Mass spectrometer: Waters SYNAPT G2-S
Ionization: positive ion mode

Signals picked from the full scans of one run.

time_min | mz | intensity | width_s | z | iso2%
3.15 | 470.555 | 6.0e2 | 15 | - | -
3.15 | 128.049 | 5.2e2 | 36 | - | -
3.15 | 731.393 | 4.9e2 | 12 | - | -
3.15 | 313.545 | 4.8e2 | 12 | - | -
3.15 | 337.051 | 4.7e2 | 18 | - | -
3.16 | 711.065 | 1.2e3 | 9 | - | -
3.16 | 819.070 | 1.1e3 | 22 | - | -
3.20 | 218.101 | 7.7e2 | 8 | - | -
3.20 | 317.214 | 7.3e2 | 19 | - | -
3.20 | 164.070 | 7.2e2 | 7 | - | -
3.20 | 269.095 | 6.2e2 | 27 | - | -
3.20 | 836.237 | 4.8e2 | 37 | - | -
3.20 | 234.132 | 4.7e2 | 35 | - | -
3.22 | 182.048 | 1.0e3 | 9 | - | -
3.22 | 205.097 | 9.8e2 | 8 | - | -
3.22 | 196.096 | 9.0e2 | 12 | - | -
3.23 | 310.165 | 2.4e3 | 23 | - | -
3.23 | 179.070 | 1.6e3 | 7 | - | -
3.23 | 147.044 | 1.4e3 | 10 | - | -
3.23 | 137.060 | 1.3e3 | 7 | - | -
3.23 | 217.098 | 9.6e2 | 8 | - | -
3.23 | 160.042 | 7.0e2 | 8 | - | -
3.23 | 294.180 | 6.8e2 | 9 | - | -
3.23 | 149.096 | 6.2e2 | 17 | - | -
3.23 | 151.075 | 5.8e2 | 9 | - | -
3.23 | 182.087 | 5.8e2 | 7 | - | -
3.23 | 211.106 | 5.7e2 | 15 | - | -
3.23 | 210.102 | 5.6e2 | 11 | - | -
3.23 | 167.070 | 5.4e2 | 7 | - | -
3.23 | 114.054 | 5.3e2 | 8 | - | -
3.23 | 304.164 | 5.2e2 | 15 | - | -
3.23 | 254.102 | 4.9e2 | 16 | - | -
3.23 | 151.111 | 4.9e2 | 8 | - | -
3.23 | 168.066 | 4.9e2 | 12 | - | -
3.23 | 176.164 | 4.7e2 | 17 | - | -
3.26 | 239.138 | 1.2e3 | 9 | - | -
3.26 | 178.053 | 1.2e3 | 10 | - | -
3.26 | 254.138 | 5.9e2 | 5 | - | -
3.26 | 164.037 | 5.7e2 | 10 | - | -
3.26 | 122.027 | 4.7e2 | 11 | - | -
3.28 | 313.070 | 2.2e3 | 7 | - | -
3.28 | 489.101 | 2.1e3 | 7 | - | -
3.28 | 255.133 | 1.3e3 | 8 | - | -
3.28 | 177.054 | 1.2e3 | 10 | - | -
3.28 | 145.028 | 6.8e2 | 12 | - | -
3.28 | 191.081 | 5.2e2 | 18 | - | -
3.28 | 219.137 | 5.2e2 | 20 | - | -
3.28 | 191.106 | 5.0e2 | 45 | - | -
3.28 | 261.094 | 4.7e2 | 10 | - | -
3.30 | 290.150 | 1.2e3 | 21 | - | -
3.30 | 172.097 | 1.2e3 | 17 | - | -
3.30 | 182.081 | 7.4e2 | 20 | - | -
3.30 | 126.091 | 7.1e2 | 15 | - | -
3.30 | 265.154 | 7.0e2 | 21 | - | -
3.30 | 194.117 | 5.5e2 | 11 | - | -
3.30 | 231.112 | 5.0e2 | 8 | - | -
3.30 | 350.122 | 4.7e2 | 11 | - | -
3.31 | 208.098 | 7.4e2 | 16 | - | -
3.31 | 148.076 | 5.8e2 | 15 | - | -
3.31 | 176.107 | 5.6e2 | 14 | - | -
3.33 | 187.123 | 1.9e3 | 9 | 1 | -
3.33 | 238.126 | 8.5e2 | 9 | - | -
3.33 | 160.076 | 6.1e2 | 10 | - | -
3.33 | 281.149 | 5.7e2 | 21 | - | -
3.35 | 152.056 | 2.3e3 | 18 | - | -
3.35 | 174.091 | 1.1e3 | 10 | - | -
3.35 | 175.148 | 1.1e3 | 13 | - | -
3.35 | 130.050 | 8.9e2 | 26 | - | -
3.35 | 285.123 | 8.8e2 | 10 | - | -
3.35 | 261.123 | 8.7e2 | 13 | 1 | -
3.35 | 163.122 | 6.4e2 | 10 | - | -
3.35 | 553.293 | 5.9e2 | 24 | - | -
3.35 | 301.116 | 5.9e2 | 9 | - | -
3.35 | 159.118 | 5.3e2 | 10 | - | -
3.35 | 435.127 | 4.7e2 | 5 | - | -
3.36 | 134.096 | 2.4e3 | 13 | 1 | -
3.36 | 207.113 | 2.0e3 | 9 | - | -
3.36 | 259.096 | 1.3e3 | 8 | - | -
3.36 | 146.097 | 1.2e3 | 10 | - | -
3.36 | 158.096 | 1.1e3 | 9 | - | -
3.36 | 206.045 | 1.1e3 | 10 | - | -
3.36 | 161.107 | 8.4e2 | 5 | - | -
3.36 | 210.112 | 7.8e2 | 20 | - | -
3.36 | 311.167 | 7.8e2 | 13 | - | -
3.36 | 297.088 | 6.2e2 | 10 | - | -
3.36 | 174.103 | 6.0e2 | 8 | - | -
3.36 | 199.108 | 5.2e2 | 23 | - | -
3.36 | 211.144 | 5.0e2 | 15 | - | -
3.38 | 191.118 | 2.3e3 | 12 | 1 | -
3.38 | 146.117 | 2.1e3 | 15 | - | -
3.38 | 274.107 | 1.6e3 | 6 | - | -
3.38 | 324.155 | 1.3e3 | 7 | - | -
3.38 | 233.128 | 1.3e3 | 12 | - | -
3.38 | 162.091 | 1.1e3 | 13 | - | -
3.38 | 174.149 | 7.0e2 | 12 | - | -
3.38 | 184.028 | 6.9e2 | 8 | - | -
3.38 | 193.133 | 5.7e2 | 24 | - | -
3.38 | 121.101 | 5.6e2 | 10 | - | -
3.38 | 190.142 | 4.9e2 | 7 | - | -
3.38 | 281.145 | 4.8e2 | 10 | - | -
3.38 | 132.081 | 4.7e2 | 23 | - | -
3.40 | 181.098 | 1.3e3 | 9 | - | -
3.40 | 136.076 | 1.0e3 | 18 | - | -
3.40 | 247.074 | 1.0e3 | 10 | - | -
3.40 | 368.169 | 9.4e2 | 7 | - | -
3.40 | 267.120 | 8.1e2 | 8 | - | -
3.40 | 835.238 | 7.8e2 | 31 | - | -
3.40 | 198.112 | 7.5e2 | 14 | - | -
3.40 | 246.170 | 7.5e2 | 11 | - | -
3.40 | 224.089 | 6.9e2 | 9 | - | -
3.40 | 306.131 | 6.9e2 | 16 | - | -
3.40 | 416.262 | 5.5e2 | 29 | - | -
3.40 | 250.143 | 5.3e2 | 23 | - | -
3.40 | 212.091 | 5.3e2 | 25 | - | -
3.40 | 246.133 | 4.9e2 | 14 | - | -
3.40 | 220.097 | 4.8e2 | 15 | - | -
3.40 | 119.086 | 4.8e2 | 30 | - | -
3.40 | 284.114 | 4.6e2 | 18 | - | -
3.42 | 182.067 | 1.8e3 | 22 | - | -
3.42 | 153.040 | 1.3e3 | 7 | - | -
3.42 | 269.081 | 1.1e3 | 8 | - | -
3.42 | 445.112 | 9.4e2 | 7 | 1 | -
3.42 | 209.128 | 9.1e2 | 18 | - | -
3.42 | 166.072 | 7.2e2 | 19 | - | -
3.42 | 200.128 | 6.8e2 | 9 | - | -
3.42 | 330.227 | 6.8e2 | 10 | - | -
3.42 | 225.124 | 6.7e2 | 26 | - | -
3.42 | 238.105 | 5.7e2 | 15 | - | -
3.42 | 282.144 | 5.3e2 | 33 | - | -
3.42 | 302.195 | 5.2e2 | 16 | - | -
3.42 | 363.162 | 5.1e2 | 14 | - | -
3.42 | 322.105 | 5.0e2 | 15 | - | -
3.42 | 241.154 | 4.6e2 | 17 | - | -
3.43 | 266.139 | 2.1e3 | 24 | - | -
3.43 | 281.168 | 1.1e3 | 22 | - | -
3.43 | 193.098 | 1.0e3 | 20 | - | -
3.43 | 463.253 | 8.7e2 | 5 | - | -
3.43 | 240.123 | 7.4e2 | 26 | - | -
3.43 | 225.159 | 6.8e2 | 20 | - | -
3.43 | 184.042 | 5.6e2 | 26 | - | -
3.43 | 168.102 | 5.4e2 | 23 | - | -
3.43 | 165.128 | 5.3e2 | 15 | - | -
3.43 | 550.632 | 4.9e2 | 14 | - | -
3.43 | 423.197 | 4.6e2 | 11 | - | -
3.45 | 283.111 | 1.5e3 | 23 | - | -
3.45 | 158.027 | 1.1e3 | 9 | 1 | -
3.45 | 224.128 | 8.5e2 | 22 | - | -
3.45 | 267.141 | 8.3e2 | 6 | - | -
3.45 | 154.122 | 8.2e2 | 15 | - | -
3.45 | 331.132 | 6.6e2 | 7 | - | -
3.45 | 268.163 | 5.6e2 | 13 | - | -
3.45 | 223.144 | 5.3e2 | 20 | - | -
3.45 | 152.107 | 5.3e2 | 18 | - | -
3.45 | 202.107 | 5.0e2 | 12 | - | -
3.45 | 424.195 | 4.9e2 | 7 | - | -
3.45 | 197.128 | 4.8e2 | 37 | - | -
3.45 | 282.181 | 4.7e2 | 12 | - | -
3.47 | 194.103 | 1.5e3 | 25 | - | -
3.47 | 258.116 | 8.4e2 | 4 | - | -
3.47 | 220.061 | 6.8e2 | 29 | - | -
3.47 | 267.136 | 6.6e2 | 25 | - | -
3.47 | 611.183 | 6.0e2 | 29 | - | -
3.47 | 105.070 | 5.0e2 | 11 | - | -
3.48 | 182.190 | 6.0e2 | 23 | - | -
3.48 | 296.196 | 5.6e2 | 16 | - | -
3.50 | 182.118 | 8.7e2 | 18 | - | -
3.50 | 687.200 | 6.7e2 | 22 | - | -
3.50 | 130.122 | 5.3e2 | 8 | - | -
3.50 | 326.146 | 5.0e2 | 20 | - | -
3.53 | 308.104 | 2.6e3 | 8 | - | -
3.53 | 514.533 | 2.3e3 | 44 | 1 | -
3.53 | 441.114 | 2.0e3 | 7 | 1 | -
3.53 | 419.132 | 1.9e3 | 7 | 1 | -
3.53 | 107.049 | 1.9e3 | 14 | - | -
3.53 | 309.110 | 1.6e3 | 8 | - | -
3.53 | 229.154 | 1.6e3 | 31 | - | -
3.53 | 310.212 | 1.5e3 | 10 | 1 | -
3.53 | 133.064 | 1.4e3 | 9 | - | -
3.53 | 267.101 | 1.3e3 | 9 | - | -
3.53 | 154.086 | 1.1e3 | 25 | - | -
3.53 | 365.102 | 1.0e3 | 7 | - | -
3.53 | 191.143 | 1.0e3 | 12 | - | -
3.53 | 493.279 | 9.2e2 | 21 | 1 | -
3.53 | 339.122 | 8.6e2 | 8 | - | -
3.53 | 216.123 | 7.8e2 | 10 | - | -
3.53 | 279.094 | 6.7e2 | 21 | - | -
3.53 | 244.118 | 6.3e2 | 29 | - | -
3.53 | 283.165 | 5.8e2 | 24 | - | -
3.53 | 296.160 | 5.5e2 | 24 | - | -
3.53 | 268.166 | 4.9e2 | 8 | - | -
3.55 | 273.076 | 1.9e3 | 8 | - | -
3.55 | 147.044 | 1.6e3 | 11 | - | -
3.55 | 519.112 | 1.6e3 | 7 | 1 | -
3.55 | 154.072 | 7.5e2 | 19 | - | -
3.55 | 259.074 | 6.2e2 | 21 | - | -
3.55 | 285.111 | 5.1e2 | 8 | - | -
3.56 | 372.237 | 1.7e3 | 21 | - | -
3.56 | 362.368 | 8.9e2 | 27 | - | -
3.56 | 449.106 | 7.2e2 | 8 | - | -
3.56 | 266.150 | 7.2e2 | 24 | - | -
